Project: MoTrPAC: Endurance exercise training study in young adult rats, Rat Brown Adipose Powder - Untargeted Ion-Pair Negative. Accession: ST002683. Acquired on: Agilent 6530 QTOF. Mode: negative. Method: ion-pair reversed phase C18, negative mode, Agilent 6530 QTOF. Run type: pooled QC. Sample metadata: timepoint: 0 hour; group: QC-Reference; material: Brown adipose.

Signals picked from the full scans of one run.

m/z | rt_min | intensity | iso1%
367.916 | 5.85 | 2.9e3 | -
211.960 | 5.85 | 2.6e3 | -
209.964 | 5.85 | 2.3e3 | -
381.011 | 5.85 | 2.0e3 | -
100.934 | 5.87 | 6.2e3 | -
119.036 | 5.87 | 5.2e3 | -
541.073 | 5.87 | 2.4e3 | -
296.187 | 5.87 | 2.0e3 | -
209.031 | 5.88 | 4.9e3 | -
161.944 | 5.88 | 1.9e3 | -
103.921 | 5.88 | 1.8e3 | -
102.976 | 5.90 | 5.1e3 | -
362.292 | 5.90 | 2.7e3 | -
131.929 | 5.90 | 2.2e3 | -
171.945 | 5.90 | 2.0e3 | -
500.127 | 5.92 | 2.2e3 | -
396.115 | 5.92 | 2.0e3 | -
228.946 | 5.93 | 3.2e3 | 22
632.205 | 5.93 | 2.9e3 | 36
344.970 | 5.93 | 2.6e3 | -
290.946 | 5.93 | 2.4e3 | -
147.031 | 5.95 | 7.3e3 | -
316.035 | 5.95 | 5.9e3 | -
196.896 | 5.95 | 5.7e3 | -
129.021 | 5.95 | 4.6e3 | -
87.010 | 5.95 | 4.0e3 | -
857.701 | 5.95 | 3.8e3 | -
730.183 | 5.95 | 2.4e3 | -
178.885 | 5.95 | 2.1e3 | -
401.059 | 5.95 | 1.8e3 | -
624.802 | 5.97 | 7.6e3 | -
630.818 | 5.97 | 6.1e3 | -
582.069 | 5.97 | 5.4e3 | -
428.848 | 5.97 | 4.9e3 | -
101.026 | 5.97 | 3.9e3 | -
842.736 | 5.97 | 3.4e3 | -
680.045 | 5.97 | 2.7e3 | -
762.733 | 5.97 | 2.5e3 | -
446.820 | 5.97 | 2.5e3 | -
800.003 | 5.97 | 2.5e3 | -
1017.964 | 5.97 | 2.4e3 | -
163.026 | 5.97 | 2.2e3 | -
198.919 | 5.97 | 2.0e3 | -
216.928 | 6.00 | 6.0e3 | -
646.783 | 6.00 | 5.7e3 | -
384.252 | 6.00 | 5.4e3 | -
611.145 | 6.00 | 3.9e3 | 29
336.887 | 6.00 | 2.7e3 | -
750.775 | 6.00 | 2.4e3 | -
276.943 | 6.00 | 2.2e3 | -
330.871 | 6.00 | 2.1e3 | -
450.829 | 6.00 | 2.0e3 | -
882.691 | 6.00 | 1.9e3 | -
434.864 | 6.02 | 4.2e3 | -
652.799 | 6.02 | 3.2e3 | -
864.719 | 6.02 | 3.2e3 | -
766.741 | 6.02 | 2.4e3 | -
548.806 | 6.02 | 2.3e3 | -
674.783 | 6.03 | 2.0e3 | -
456.847 | 6.03 | 2.0e3 | -
668.764 | 6.03 | 1.8e3 | -
456.011 | 6.05 | 7.5e3 | 38
132.900 | 6.05 | 6.5e3 | -
137.892 | 6.05 | 4.8e3 | -
436.944 | 6.05 | 4.6e3 | -
554.824 | 6.05 | 1.9e3 | -
270.797 | 6.05 | 1.8e3 | -
138.891 | 6.05 | 1.8e3 | -
99.926 | 6.07 | 3.6e3 | -
438.942 | 6.07 | 2.2e3 | -
155.865 | 6.08 | 4.1e3 | -
957.970 | 6.13 | 6.3e3 | -
146.867 | 6.15 | 3.0e3 | -
153.868 | 6.18 | 6.1e3 | -
92.928 | 6.18 | 3.8e3 | -
144.870 | 6.20 | 2.6e3 | -
94.925 | 6.22 | 2.7e3 | -
164.839 | 6.22 | 1.8e3 | -
148.863 | 6.23 | 2.5e3 | -
74.940 | 6.23 | 2.3e3 | -
956.975 | 6.25 | 3.8e3 | -
259.022 | 6.32 | 3.9e3 | -
299.006 | 6.32 | 2.9e3 | -
374.994 | 6.32 | 2.1e3 | -
439.096 | 6.33 | 1.9e3 | -
231.968 | 6.37 | 2.2e3 | -
195.811 | 6.37 | 2.1e3 | -
197.808 | 6.38 | 3.2e3 | -
406.317 | 6.40 | 3.5e3 | -
531.061 | 6.42 | 4.7e3 | 28
325.008 | 6.42 | 2.8e3 | -
370.223 | 6.42 | 2.8e3 | -
199.805 | 6.42 | 1.9e3 | -
425.067 | 6.43 | 6.6e3 | 25
310.045 | 6.43 | 4.6e3 | -
204.048 | 6.43 | 3.8e3 | -
316.061 | 6.43 | 2.7e3 | -
439.016 | 6.43 | 1.8e3 | -
346.990 | 6.45 | 6.9e3 | 10
501.051 | 6.45 | 4.9e3 | -
